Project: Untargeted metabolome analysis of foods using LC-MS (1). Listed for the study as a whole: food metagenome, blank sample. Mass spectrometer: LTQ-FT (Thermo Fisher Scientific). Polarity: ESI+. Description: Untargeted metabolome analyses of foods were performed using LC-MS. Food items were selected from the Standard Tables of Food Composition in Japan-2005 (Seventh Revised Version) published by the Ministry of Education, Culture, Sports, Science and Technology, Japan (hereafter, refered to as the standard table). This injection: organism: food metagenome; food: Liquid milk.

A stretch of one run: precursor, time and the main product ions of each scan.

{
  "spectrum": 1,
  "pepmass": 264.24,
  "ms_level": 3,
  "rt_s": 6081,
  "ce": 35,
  "Mz": [122.168, 124.034, 135.272, 137.969, 148.009, 151.312, 190.062, 206.352, 246.289, 249.019],
  "ab": [39, 42, 33, 32, 47, 48, 54, 61, 1000, 90]
}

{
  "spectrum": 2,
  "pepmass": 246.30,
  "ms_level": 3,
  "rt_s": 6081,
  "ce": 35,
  "Mz": [120.128, 133.252, 133.981, 149.118, 161.481, 162.202, 175.561, 190.126, 203.996, 217.882],
  "ab": [276, 505, 585, 287, 271, 730, 521, 1000, 578, 723]
}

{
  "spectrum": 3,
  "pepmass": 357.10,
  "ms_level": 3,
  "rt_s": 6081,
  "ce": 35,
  "Mz": [267.180, 267.991, 269.112, 286.952],
  "ab": [189, 135, 1000, 130]
}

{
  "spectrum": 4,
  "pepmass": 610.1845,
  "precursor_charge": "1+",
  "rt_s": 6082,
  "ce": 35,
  "Mz": [221.034, 267.155, 281.151, 355.133, 371.061, 576.870, 591.491, 592.541],
  "ab": [43, 101, 47, 1000, 61, 37, 31, 40]
}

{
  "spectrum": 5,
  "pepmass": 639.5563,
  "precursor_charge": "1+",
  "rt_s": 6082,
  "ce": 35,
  "Mz": [207.069, 371.286, 389.365, 407.107, 523.508, 545.423, 551.388, 611.452, 621.653, 622.566],
  "ab": [97, 411, 397, 236, 449, 87, 128, 143, 1000, 142]
}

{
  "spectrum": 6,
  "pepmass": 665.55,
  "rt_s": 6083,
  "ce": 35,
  "Mz": [383.431, 401.210, 521.563, 539.182, 609.223, 647.331],
  "ab": [199, 58, 1000, 277, 46, 53]
}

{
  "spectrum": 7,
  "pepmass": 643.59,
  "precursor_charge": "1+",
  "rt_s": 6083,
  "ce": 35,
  "Mz": [221.068, 402.024, 433.486, 455.229, 508.089, 594.373, 598.334, 612.144, 625.476, 626.256],
  "ab": [191, 201, 214, 248, 351, 196, 316, 190, 758, 1000]
}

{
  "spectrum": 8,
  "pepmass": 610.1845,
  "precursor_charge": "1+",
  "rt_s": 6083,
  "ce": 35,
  "Mz": [194.996, 267.126, 269.157, 284.036, 355.197, 356.177, 357.156, 578.003, 594.232, 595.201],
  "ab": [137, 225, 417, 148, 611, 999, 1000, 127, 133, 277]
}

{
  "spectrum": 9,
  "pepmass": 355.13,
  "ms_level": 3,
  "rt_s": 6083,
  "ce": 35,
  "Mz": [267.023, 285.005],
  "ab": [1000, 79]
}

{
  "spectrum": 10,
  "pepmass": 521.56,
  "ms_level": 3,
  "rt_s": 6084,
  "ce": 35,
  "Mz": [173.058, 190.773, 199.239, 209.258, 253.269, 267.215, 269.249, 287.119, 503.509, 505.380],
  "ab": [78, 148, 50, 119, 166, 66, 1000, 188, 99, 313]
}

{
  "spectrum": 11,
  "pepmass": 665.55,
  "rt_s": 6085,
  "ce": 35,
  "Mz": [383.366, 401.148, 521.440, 539.269, 559.453, 609.356],
  "ab": [183, 35, 1000, 312, 39, 35]
}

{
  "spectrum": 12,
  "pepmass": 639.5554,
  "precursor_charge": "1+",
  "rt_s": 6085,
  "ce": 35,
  "Mz": [284.996, 355.369, 369.253, 371.410, 373.050, 389.191, 523.590, 540.965, 611.464, 621.438],
  "ab": [121, 151, 141, 238, 115, 287, 1000, 221, 216, 746]
}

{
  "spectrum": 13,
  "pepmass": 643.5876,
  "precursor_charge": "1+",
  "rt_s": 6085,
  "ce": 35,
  "Mz": [216.058, 337.094, 342.245, 433.433, 434.240, 508.290, 549.923, 616.889, 625.536, 626.383],
  "ab": [275, 226, 170, 379, 200, 253, 156, 163, 567, 1000]
}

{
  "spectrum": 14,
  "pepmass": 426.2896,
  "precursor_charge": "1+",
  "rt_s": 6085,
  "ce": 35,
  "Mz": [281.154, 314.120, 339.341, 373.406, 382.189, 390.475, 391.340, 407.422, 408.233, 409.427],
  "ab": [384, 256, 202, 377, 413, 867, 471, 547, 1000, 262]
}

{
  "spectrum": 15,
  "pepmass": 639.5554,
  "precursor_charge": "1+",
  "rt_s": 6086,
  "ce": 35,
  "Mz": [233.933, 372.220, 389.311, 524.540, 540.773, 541.724, 604.772, 612.052, 621.541, 622.501],
  "ab": [116, 263, 283, 733, 216, 143, 128, 284, 575, 1000]
}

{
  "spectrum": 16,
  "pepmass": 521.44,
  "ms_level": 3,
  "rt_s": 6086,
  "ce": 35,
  "Mz": [209.274, 211.160, 253.098, 269.225, 279.418, 295.187, 313.201, 405.345, 503.573, 505.530],
  "ab": [154, 120, 80, 965, 131, 83, 130, 123, 103, 1000]
}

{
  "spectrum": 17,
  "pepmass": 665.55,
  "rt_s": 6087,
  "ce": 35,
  "Mz": [383.458, 401.072, 434.252, 521.626, 538.715, 539.346, 577.441, 609.340],
  "ab": [193, 51, 34, 1000, 57, 230, 51, 103]
}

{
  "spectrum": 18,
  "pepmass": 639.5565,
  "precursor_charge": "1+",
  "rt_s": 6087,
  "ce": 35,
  "Mz": [340.878, 355.357, 371.268, 387.761, 475.867, 523.467, 541.047, 563.911, 611.415, 621.498],
  "ab": [75, 128, 87, 43, 71, 1000, 294, 57, 230, 769]
}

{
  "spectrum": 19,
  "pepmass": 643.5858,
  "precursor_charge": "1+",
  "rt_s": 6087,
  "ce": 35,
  "Mz": [417.680, 524.396, 546.712, 576.287, 585.836, 607.536, 612.091, 613.356, 625.473, 626.390],
  "ab": [312, 178, 204, 295, 322, 212, 457, 209, 966, 1000]
}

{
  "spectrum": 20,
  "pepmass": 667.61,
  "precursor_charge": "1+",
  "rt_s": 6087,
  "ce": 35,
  "Mz": [385.329, 446.966, 481.747, 521.517, 522.415, 523.662, 541.355, 560.151, 589.552, 649.621],
  "ab": [187, 88, 73, 65, 513, 1000, 379, 65, 81, 553]
}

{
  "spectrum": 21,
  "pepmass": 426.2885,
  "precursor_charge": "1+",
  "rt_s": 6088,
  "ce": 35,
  "Mz": [154.864, 176.203, 196.891, 281.230, 284.218, 297.341, 306.224, 314.230, 353.197, 383.858],
  "ab": [1000, 521, 494, 915, 408, 448, 562, 605, 748, 525]
}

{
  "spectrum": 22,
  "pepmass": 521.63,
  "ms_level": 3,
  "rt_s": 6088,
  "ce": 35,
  "Mz": [191.289, 223.061, 269.238, 294.803, 311.294, 351.209, 367.602, 433.517, 437.595, 505.633],
  "ab": [182, 115, 1000, 51, 134, 90, 52, 88, 51, 761]
}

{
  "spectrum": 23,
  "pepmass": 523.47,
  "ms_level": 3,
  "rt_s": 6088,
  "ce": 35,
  "Mz": [271.310, 289.074, 313.296, 383.448, 453.879, 467.569, 507.635],
  "ab": [1000, 259, 337, 144, 90, 150, 394]
}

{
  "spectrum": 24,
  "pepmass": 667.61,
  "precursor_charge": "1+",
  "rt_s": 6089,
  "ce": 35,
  "Mz": [383.411, 401.451, 402.693, 521.739, 522.518, 523.525, 541.146, 553.495, 568.838, 649.556],
  "ab": [107, 100, 161, 181, 287, 1000, 400, 109, 126, 191]
}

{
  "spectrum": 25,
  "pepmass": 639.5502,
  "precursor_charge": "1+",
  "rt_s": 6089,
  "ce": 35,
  "Mz": [355.423, 356.298, 389.218, 523.664, 524.550, 542.076, 611.661, 612.569, 621.573, 622.650],
  "ab": [192, 176, 275, 381, 1000, 560, 315, 259, 260, 551]
}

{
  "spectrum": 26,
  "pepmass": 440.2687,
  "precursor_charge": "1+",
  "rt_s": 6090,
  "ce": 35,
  "Mz": [151.056, 225.166, 339.229, 353.346, 386.767, 391.058, 405.107, 408.895, 422.326, 423.311],
  "ab": [123, 161, 231, 235, 195, 134, 227, 156, 1000, 306]
}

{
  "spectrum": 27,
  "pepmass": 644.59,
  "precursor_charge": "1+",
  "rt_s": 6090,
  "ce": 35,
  "Mz": [307.316, 377.364, 419.450, 435.152, 523.273, 595.117, 598.369, 613.363, 626.983, 627.640],
  "ab": [46, 39, 69, 59, 506, 83, 50, 39, 1000, 89]
}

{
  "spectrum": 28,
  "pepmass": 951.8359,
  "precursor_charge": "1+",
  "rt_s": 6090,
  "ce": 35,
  "Mz": [431.222, 599.659, 667.839, 701.494, 756.569, 757.527, 777.882, 805.423, 935.669, 936.288],
  "ab": [116, 64, 711, 107, 43, 81, 48, 41, 1000, 235]
}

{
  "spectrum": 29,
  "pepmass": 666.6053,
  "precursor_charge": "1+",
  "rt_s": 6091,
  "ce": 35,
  "Mz": [383.430, 384.353, 521.486, 522.518, 539.308, 540.094, 560.332, 562.260, 583.339, 648.616],
  "ab": [110, 273, 281, 1000, 141, 339, 54, 41, 70, 75]
}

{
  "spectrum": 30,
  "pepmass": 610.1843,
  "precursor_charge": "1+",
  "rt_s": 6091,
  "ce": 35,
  "Mz": [267.042, 268.092, 281.181, 299.695, 355.075, 356.067, 371.080, 592.774],
  "ab": [119, 77, 70, 37, 1000, 607, 82, 93]
}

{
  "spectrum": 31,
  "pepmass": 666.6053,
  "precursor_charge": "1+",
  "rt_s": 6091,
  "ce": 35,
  "Mz": [385.364, 402.718, 522.319, 523.717, 540.713, 551.687, 564.057, 621.720, 649.519, 650.518],
  "ab": [293, 185, 508, 1000, 184, 198, 223, 262, 728, 239]
}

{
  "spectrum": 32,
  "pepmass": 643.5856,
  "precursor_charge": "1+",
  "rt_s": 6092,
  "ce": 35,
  "Mz": [285.356, 307.235, 391.107, 419.129, 432.834, 435.249, 523.285, 613.205, 626.656, 627.300],
  "ab": [94, 115, 157, 195, 98, 100, 919, 102, 616, 1000]
}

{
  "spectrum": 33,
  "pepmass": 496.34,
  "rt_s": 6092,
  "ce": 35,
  "Mz": [184.067, 223.260, 243.002, 283.210, 402.940, 453.660, 465.251, 478.473, 479.311, 486.728],
  "ab": [752, 42, 58, 170, 44, 44, 566, 1000, 958, 56]
}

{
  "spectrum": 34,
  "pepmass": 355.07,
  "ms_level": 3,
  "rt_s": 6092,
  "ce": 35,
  "Mz": [267.036, 284.976, 339.083],
  "ab": [1000, 181, 125]
}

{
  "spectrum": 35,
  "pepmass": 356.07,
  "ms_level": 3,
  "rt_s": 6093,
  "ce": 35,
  "Mz": [267.047, 268.102, 285.916, 340.041],
  "ab": [430, 1000, 147, 53]
}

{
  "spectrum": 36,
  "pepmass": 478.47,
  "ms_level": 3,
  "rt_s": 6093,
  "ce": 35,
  "Mz": [163.167, 182.970, 358.140, 419.347, 450.861, 462.661],
  "ab": [96, 70, 160, 1000, 213, 173]
}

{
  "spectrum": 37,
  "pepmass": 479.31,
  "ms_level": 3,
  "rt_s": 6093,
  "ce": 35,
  "Mz": [198.861, 243.482, 249.003, 270.905, 287.205, 332.532, 345.201, 375.073, 403.684, 419.533],
  "ab": [337, 189, 409, 166, 1000, 265, 383, 879, 210, 323]
}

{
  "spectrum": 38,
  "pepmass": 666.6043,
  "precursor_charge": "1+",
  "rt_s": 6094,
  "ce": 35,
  "Mz": [383.316, 384.369, 521.678, 522.544, 539.110, 540.119, 596.587, 617.715, 635.710, 649.506],
  "ab": [434, 449, 494, 1000, 114, 590, 82, 167, 108, 159]
}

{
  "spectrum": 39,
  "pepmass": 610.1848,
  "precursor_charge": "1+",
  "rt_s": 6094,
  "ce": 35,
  "Mz": [267.079, 268.039, 281.011, 282.061, 355.083, 356.165, 371.010, 372.226, 592.504, 593.607],
  "ab": [149, 40, 100, 38, 1000, 443, 54, 49, 75, 41]
}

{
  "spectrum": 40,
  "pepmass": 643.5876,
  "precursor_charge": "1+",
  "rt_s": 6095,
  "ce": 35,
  "Mz": [267.241, 313.138, 513.015, 523.329, 525.022, 527.974, 568.058, 613.533, 626.678, 627.294],
  "ab": [96, 98, 261, 987, 195, 121, 95, 95, 704, 1000]
}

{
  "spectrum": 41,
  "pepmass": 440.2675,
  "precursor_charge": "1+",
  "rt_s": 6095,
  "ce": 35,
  "Mz": [147.130, 148.914, 199.096, 353.240, 387.143, 390.987, 404.274, 421.187, 422.267, 423.230],
  "ab": [57, 39, 39, 105, 93, 62, 90, 64, 1000, 242]
}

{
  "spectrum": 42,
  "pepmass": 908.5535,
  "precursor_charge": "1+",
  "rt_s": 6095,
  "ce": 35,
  "Mz": [371.023, 477.329, 541.387, 645.201, 743.663, 752.833, 787.108, 787.778, 805.408, 891.286],
  "ab": [64, 54, 74, 40, 55, 40, 127, 46, 66, 1000]
}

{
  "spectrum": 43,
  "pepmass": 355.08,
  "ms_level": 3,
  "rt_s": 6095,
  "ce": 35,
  "Mz": [267.025, 285.004, 339.048],
  "ab": [1000, 130, 34]
}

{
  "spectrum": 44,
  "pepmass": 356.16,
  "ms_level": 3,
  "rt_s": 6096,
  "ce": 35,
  "Mz": [267.093, 268.110, 285.033, 285.981, 340.170],
  "ab": [346, 1000, 52, 65, 70]
}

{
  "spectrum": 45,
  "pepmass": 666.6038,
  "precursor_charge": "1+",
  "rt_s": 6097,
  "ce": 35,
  "Mz": [311.151, 383.358, 384.425, 522.646, 539.600, 610.416, 620.639, 630.585, 648.140, 648.799],
  "ab": [207, 414, 207, 1000, 430, 232, 208, 191, 244, 322]
}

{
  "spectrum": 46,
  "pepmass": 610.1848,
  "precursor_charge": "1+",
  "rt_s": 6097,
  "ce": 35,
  "Mz": [221.108, 267.078, 268.068, 281.025, 355.086, 356.062, 371.080, 578.084, 592.484, 593.544],
  "ab": [61, 148, 70, 80, 1000, 630, 56, 39, 60, 69]
}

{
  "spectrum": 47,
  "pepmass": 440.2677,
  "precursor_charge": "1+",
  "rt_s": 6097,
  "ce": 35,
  "Mz": [132.975, 239.179, 261.026, 339.404, 353.321, 375.109, 387.001, 404.936, 422.079, 423.381],
  "ab": [137, 155, 115, 101, 97, 118, 115, 166, 1000, 225]
}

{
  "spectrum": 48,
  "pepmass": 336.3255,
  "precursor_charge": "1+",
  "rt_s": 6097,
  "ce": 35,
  "Mz": [221.107, 240.285, 266.303, 301.285, 319.270],
  "ab": [32, 55, 35, 357, 1000]
}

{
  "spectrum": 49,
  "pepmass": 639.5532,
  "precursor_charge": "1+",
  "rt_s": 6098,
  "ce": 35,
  "Mz": [369.304, 389.193, 390.271, 523.650, 524.619, 542.102, 611.591, 612.593, 621.483, 622.418],
  "ab": [185, 290, 198, 294, 1000, 211, 219, 334, 556, 360]
}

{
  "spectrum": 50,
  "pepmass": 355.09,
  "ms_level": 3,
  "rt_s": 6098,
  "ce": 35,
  "Mz": [266.989, 284.897, 339.120],
  "ab": [1000, 138, 62]
}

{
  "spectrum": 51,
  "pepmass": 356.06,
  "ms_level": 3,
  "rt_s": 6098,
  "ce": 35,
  "Mz": [266.964, 268.109, 285.896, 308.000, 340.086],
  "ab": [504, 1000, 89, 53, 158]
}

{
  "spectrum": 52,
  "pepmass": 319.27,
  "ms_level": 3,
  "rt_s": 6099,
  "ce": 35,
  "Mz": [109.019, 149.043, 175.209, 177.328, 189.249, 202.962, 220.948, 222.975, 245.175, 301.388],
  "ab": [123, 56, 51, 101, 54, 57, 46, 70, 64, 1000]
}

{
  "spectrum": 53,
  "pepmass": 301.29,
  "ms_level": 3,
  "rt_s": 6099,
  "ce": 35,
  "Mz": [109.114, 120.783, 135.225, 146.951, 163.218, 175.178, 188.907, 205.283, 217.434, 219.372],
  "ab": [383, 265, 428, 560, 243, 1000, 294, 511, 228, 219]
}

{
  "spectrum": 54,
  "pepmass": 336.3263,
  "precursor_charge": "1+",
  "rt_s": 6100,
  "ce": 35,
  "Mz": [121.088, 135.045, 184.215, 212.124, 221.175, 240.270, 252.174, 254.288, 301.255, 319.273],
  "ab": [38, 30, 31, 33, 31, 35, 33, 45, 396, 1000]
}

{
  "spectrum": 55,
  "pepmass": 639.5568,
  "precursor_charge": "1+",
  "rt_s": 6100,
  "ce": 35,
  "Mz": [371.208, 389.385, 390.382, 407.906, 524.388, 541.875, 611.628, 612.633, 621.448, 622.551],
  "ab": [323, 694, 189, 180, 560, 230, 426, 450, 867, 1000]
}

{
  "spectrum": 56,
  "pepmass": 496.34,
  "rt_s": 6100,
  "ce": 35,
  "Mz": [184.052, 192.975, 283.209, 440.291, 465.273, 477.481, 478.472, 479.333],
  "ab": [867, 30, 178, 48, 416, 56, 1000, 528]
}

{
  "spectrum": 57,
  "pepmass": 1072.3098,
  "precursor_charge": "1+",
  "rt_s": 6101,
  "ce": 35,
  "Mz": [678.652, 717.147, 945.464, 994.991, 1024.158],
  "ab": [1000, 527, 410, 877, 327]
}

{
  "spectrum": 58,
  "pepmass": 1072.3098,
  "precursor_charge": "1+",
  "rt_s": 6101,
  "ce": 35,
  "Mz": [523.218, 555.494, 630.802, 806.120, 908.157, 1006.989, 1013.946, 1042.425, 1055.435, 1056.554],
  "ab": [672, 363, 360, 461, 557, 435, 524, 1000, 533, 662]
}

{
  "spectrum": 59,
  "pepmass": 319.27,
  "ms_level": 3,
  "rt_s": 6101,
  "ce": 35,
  "Mz": [109.137, 110.798, 135.102, 161.223, 165.227, 193.302, 203.178, 275.478, 277.407, 301.411],
  "ab": [63, 87, 206, 129, 116, 88, 80, 58, 62, 1000]
}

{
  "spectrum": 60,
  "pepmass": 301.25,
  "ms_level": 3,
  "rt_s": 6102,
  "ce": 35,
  "Mz": [86.971, 132.939, 149.294, 161.288, 175.183, 191.116, 203.199, 217.362],
  "ab": [394, 339, 290, 968, 377, 490, 1000, 495]
}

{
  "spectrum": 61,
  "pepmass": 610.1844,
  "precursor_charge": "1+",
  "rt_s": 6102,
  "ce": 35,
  "Mz": [221.042, 266.982, 281.162, 355.148, 371.058, 576.816, 592.598],
  "ab": [47, 167, 96, 1000, 55, 38, 39]
}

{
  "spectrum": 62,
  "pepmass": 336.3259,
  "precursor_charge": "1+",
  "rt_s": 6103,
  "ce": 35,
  "Mz": [179.019, 184.196, 212.213, 221.002, 280.309, 319.277],
  "ab": [52, 33, 38, 38, 32, 1000]
}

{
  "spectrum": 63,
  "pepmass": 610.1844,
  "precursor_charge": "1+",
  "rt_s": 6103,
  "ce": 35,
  "Mz": [268.007, 268.973, 281.184, 355.068, 356.108, 357.078, 372.128, 578.108, 594.158, 595.258],
  "ab": [109, 125, 163, 900, 1000, 412, 86, 97, 116, 118]
}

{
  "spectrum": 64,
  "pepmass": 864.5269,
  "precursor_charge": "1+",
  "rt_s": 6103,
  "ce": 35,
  "Mz": [286.195, 311.157, 477.215, 567.178, 639.542, 697.960, 723.678, 741.331, 743.249, 847.192],
  "ab": [124, 54, 118, 50, 86, 78, 59, 93, 403, 1000]
}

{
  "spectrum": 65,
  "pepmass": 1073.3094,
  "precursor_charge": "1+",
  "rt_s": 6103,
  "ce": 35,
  "Mz": [916.291, 1037.621],
  "ab": [1000, 803]
}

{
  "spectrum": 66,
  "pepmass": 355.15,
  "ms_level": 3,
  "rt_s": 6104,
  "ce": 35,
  "Mz": [267.020, 284.971],
  "ab": [1000, 116]
}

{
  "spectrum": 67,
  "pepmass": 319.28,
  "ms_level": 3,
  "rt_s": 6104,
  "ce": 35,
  "Mz": [109.119, 110.715, 135.088, 149.000, 165.029, 179.208, 191.108, 248.972, 277.461, 301.403],
  "ab": [46, 50, 61, 56, 48, 111, 59, 59, 59, 1000]
}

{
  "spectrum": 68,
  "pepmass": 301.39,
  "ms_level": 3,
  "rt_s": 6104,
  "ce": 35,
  "Mz": [135.182, 146.929, 161.023, 175.053, 189.250, 203.148, 217.191, 219.207, 233.229, 283.010],
  "ab": [530, 431, 541, 915, 680, 689, 1000, 405, 902, 383]
}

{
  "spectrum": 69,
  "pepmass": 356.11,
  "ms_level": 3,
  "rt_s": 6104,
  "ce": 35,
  "Mz": [266.895, 268.051, 285.311, 309.025],
  "ab": [226, 1000, 72, 57]
}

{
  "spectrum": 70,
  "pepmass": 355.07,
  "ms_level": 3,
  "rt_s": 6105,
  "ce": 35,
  "Mz": [266.999, 284.989, 339.214],
  "ab": [1000, 138, 52]
}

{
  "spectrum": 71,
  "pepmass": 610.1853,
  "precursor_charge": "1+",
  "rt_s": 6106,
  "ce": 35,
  "Mz": [221.056, 267.131, 281.177, 355.159, 370.965, 592.825],
  "ab": [51, 173, 88, 1000, 50, 35]
}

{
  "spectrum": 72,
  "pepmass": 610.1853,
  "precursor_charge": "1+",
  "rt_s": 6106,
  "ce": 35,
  "Mz": [267.027, 269.138, 281.014, 282.129, 355.069, 356.106, 357.097, 507.230, 579.048, 595.092],
  "ab": [130, 298, 132, 115, 745, 804, 1000, 85, 96, 300]
}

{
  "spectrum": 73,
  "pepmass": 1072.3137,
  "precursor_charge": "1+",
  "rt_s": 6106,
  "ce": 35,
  "Mz": [315.125, 507.297, 583.776, 965.508, 978.008, 999.150],
  "ab": [1000, 738, 807, 233, 255, 524]
}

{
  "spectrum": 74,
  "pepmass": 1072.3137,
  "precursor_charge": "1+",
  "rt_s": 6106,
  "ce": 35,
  "Mz": [397.322, 538.250, 650.476, 803.579, 968.838, 985.146, 1026.791, 1037.326, 1057.671],
  "ab": [152, 353, 140, 1000, 237, 481, 348, 244, 765]
}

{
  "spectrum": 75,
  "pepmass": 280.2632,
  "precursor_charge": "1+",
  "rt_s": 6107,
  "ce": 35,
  "Mz": [156.060, 165.138, 245.173, 249.084, 263.156],
  "ab": [33, 37, 435, 262, 1000]
}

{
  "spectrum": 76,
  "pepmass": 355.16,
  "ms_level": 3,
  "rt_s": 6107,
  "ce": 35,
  "Mz": [267.055, 284.981, 339.059],
  "ab": [1000, 130, 41]
}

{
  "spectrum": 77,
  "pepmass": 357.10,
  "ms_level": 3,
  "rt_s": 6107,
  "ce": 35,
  "Mz": [267.082, 268.198, 269.156, 287.003, 341.248],
  "ab": [236, 168, 1000, 219, 139]
}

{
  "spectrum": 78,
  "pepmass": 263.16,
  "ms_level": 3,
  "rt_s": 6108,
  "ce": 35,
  "Mz": [96.977, 123.155, 135.071, 147.208, 149.312, 175.033, 189.372, 203.258, 207.439, 245.210],
  "ab": [88, 84, 67, 66, 146, 117, 48, 150, 47, 1000]
}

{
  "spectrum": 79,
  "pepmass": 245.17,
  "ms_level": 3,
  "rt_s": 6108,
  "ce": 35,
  "Mz": [108.958, 122.918, 132.923, 147.217, 161.262, 163.180, 175.220, 189.140, 203.215, 217.220],
  "ab": [621, 835, 422, 684, 878, 553, 774, 1000, 457, 509]
}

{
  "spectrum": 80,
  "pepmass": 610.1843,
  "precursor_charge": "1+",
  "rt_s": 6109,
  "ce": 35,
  "Mz": [267.008, 281.210, 355.056, 370.935, 489.072, 577.079, 591.877],
  "ab": [148, 136, 1000, 96, 40, 64, 61]
}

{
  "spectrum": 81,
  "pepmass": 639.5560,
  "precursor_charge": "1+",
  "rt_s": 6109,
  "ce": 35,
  "Mz": [296.741, 355.202, 369.312, 371.431, 373.399, 389.382, 406.489, 590.542, 611.631, 621.650],
  "ab": [102, 254, 424, 383, 164, 591, 95, 92, 1000, 845]
}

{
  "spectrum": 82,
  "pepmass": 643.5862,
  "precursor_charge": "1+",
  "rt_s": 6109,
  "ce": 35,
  "Mz": [203.942, 281.292, 287.209, 417.236, 434.038, 507.347, 536.222, 569.818, 598.753, 626.277],
  "ab": [182, 130, 178, 219, 546, 129, 182, 227, 223, 1000]
}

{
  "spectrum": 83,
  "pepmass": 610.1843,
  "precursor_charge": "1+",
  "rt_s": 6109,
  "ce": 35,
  "Mz": [267.009, 268.209, 281.153, 355.081, 356.111, 357.122, 507.224, 577.785, 578.925, 595.020],
  "ab": [153, 130, 120, 1000, 965, 879, 65, 117, 77, 96]
}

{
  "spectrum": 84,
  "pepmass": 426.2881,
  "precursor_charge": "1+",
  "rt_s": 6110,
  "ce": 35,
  "Mz": [229.285, 235.001, 243.966, 263.899, 281.312, 306.173, 357.194, 366.358, 373.421, 408.260],
  "ab": [156, 134, 78, 78, 137, 67, 136, 65, 92, 1000]
}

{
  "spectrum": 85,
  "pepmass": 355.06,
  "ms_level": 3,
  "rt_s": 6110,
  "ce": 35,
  "Mz": [267.057, 285.023, 307.779, 339.195],
  "ab": [1000, 137, 37, 38]
}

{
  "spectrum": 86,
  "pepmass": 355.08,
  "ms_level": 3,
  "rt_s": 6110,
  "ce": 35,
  "Mz": [266.999, 284.897],
  "ab": [1000, 106]
}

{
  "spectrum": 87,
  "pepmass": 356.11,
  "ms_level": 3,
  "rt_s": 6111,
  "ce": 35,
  "Mz": [267.045, 268.091, 269.278, 307.978],
  "ab": [307, 1000, 62, 55]
}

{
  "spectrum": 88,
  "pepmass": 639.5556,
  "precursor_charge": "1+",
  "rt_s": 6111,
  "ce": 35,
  "Mz": [319.193, 327.382, 371.295, 389.262, 406.797, 558.693, 593.723, 611.317, 611.943, 621.493],
  "ab": [90, 264, 511, 674, 205, 86, 121, 639, 188, 1000]
}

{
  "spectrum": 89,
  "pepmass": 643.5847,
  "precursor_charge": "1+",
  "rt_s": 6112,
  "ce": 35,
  "Mz": [268.816, 287.009, 392.128, 416.512, 497.793, 520.933, 587.612, 612.471, 625.548, 626.359],
  "ab": [83, 89, 96, 79, 108, 137, 93, 293, 343, 1000]
}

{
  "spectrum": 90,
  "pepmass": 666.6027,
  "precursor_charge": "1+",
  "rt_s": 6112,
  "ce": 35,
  "Mz": [397.344, 469.518, 485.696, 593.611, 621.634, 624.387, 626.540, 633.432, 639.513, 649.346],
  "ab": [504, 650, 539, 468, 573, 721, 826, 543, 611, 1000]
}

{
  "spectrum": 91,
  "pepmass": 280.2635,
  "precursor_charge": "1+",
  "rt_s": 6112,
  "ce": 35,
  "Mz": [184.038, 245.266, 249.139, 263.210],
  "ab": [49, 618, 250, 1000]
}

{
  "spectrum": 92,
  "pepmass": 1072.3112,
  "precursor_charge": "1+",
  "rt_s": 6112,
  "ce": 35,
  "Mz": [661.855, 744.174, 1054.280],
  "ab": [410, 410, 1000]
}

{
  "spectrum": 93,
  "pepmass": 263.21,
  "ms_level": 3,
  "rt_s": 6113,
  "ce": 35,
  "Mz": [81.115, 109.126, 147.114, 165.045, 179.162, 245.331],
  "ab": [49, 33, 71, 65, 36, 1000]
}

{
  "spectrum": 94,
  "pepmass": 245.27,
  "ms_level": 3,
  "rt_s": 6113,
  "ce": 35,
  "Mz": [95.171, 118.920, 120.993, 132.993, 147.132, 149.077, 161.127, 175.198, 189.080, 203.349],
  "ab": [337, 252, 282, 356, 210, 958, 842, 1000, 540, 515]
}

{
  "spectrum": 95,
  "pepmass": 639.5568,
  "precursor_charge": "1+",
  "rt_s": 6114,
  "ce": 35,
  "Mz": [301.288, 302.877, 327.387, 369.341, 371.295, 389.342, 407.137, 425.414, 611.603, 621.435],
  "ab": [163, 122, 839, 185, 257, 226, 377, 139, 358, 1000]
}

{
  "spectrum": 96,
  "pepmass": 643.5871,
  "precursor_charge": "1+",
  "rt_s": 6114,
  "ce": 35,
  "Mz": [242.895, 372.336, 376.129, 406.853, 433.798, 568.201, 573.327, 612.236, 625.652, 626.284],
  "ab": [307, 205, 208, 252, 330, 203, 523, 645, 1000, 852]
}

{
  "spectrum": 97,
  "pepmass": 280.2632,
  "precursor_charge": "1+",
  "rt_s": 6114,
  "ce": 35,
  "Mz": [164.991, 179.144, 189.207, 245.281, 249.060, 263.144],
  "ab": [34, 33, 40, 518, 198, 1000]
}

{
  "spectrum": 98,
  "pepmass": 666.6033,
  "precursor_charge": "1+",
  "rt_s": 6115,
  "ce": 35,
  "Mz": [337.058, 339.027, 355.260, 390.470, 414.144, 470.364, 568.724, 599.139, 600.539, 649.647],
  "ab": [87, 81, 173, 90, 81, 141, 99, 107, 154, 1000]
}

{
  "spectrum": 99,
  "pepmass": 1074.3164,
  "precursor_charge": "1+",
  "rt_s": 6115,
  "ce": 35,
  "Mz": [346.335, 374.102, 450.147, 635.832, 657.912, 761.835, 789.735, 835.735, 1042.077, 1056.238],
  "ab": [588, 445, 398, 457, 492, 1000, 471, 274, 283, 804]
}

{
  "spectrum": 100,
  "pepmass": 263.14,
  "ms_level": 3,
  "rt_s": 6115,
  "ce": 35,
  "Mz": [84.731, 95.171, 135.331, 137.265, 161.464, 163.103, 175.256, 189.224, 205.302, 245.304],
  "ab": [37, 53, 43, 82, 58, 125, 85, 102, 59, 1000]
}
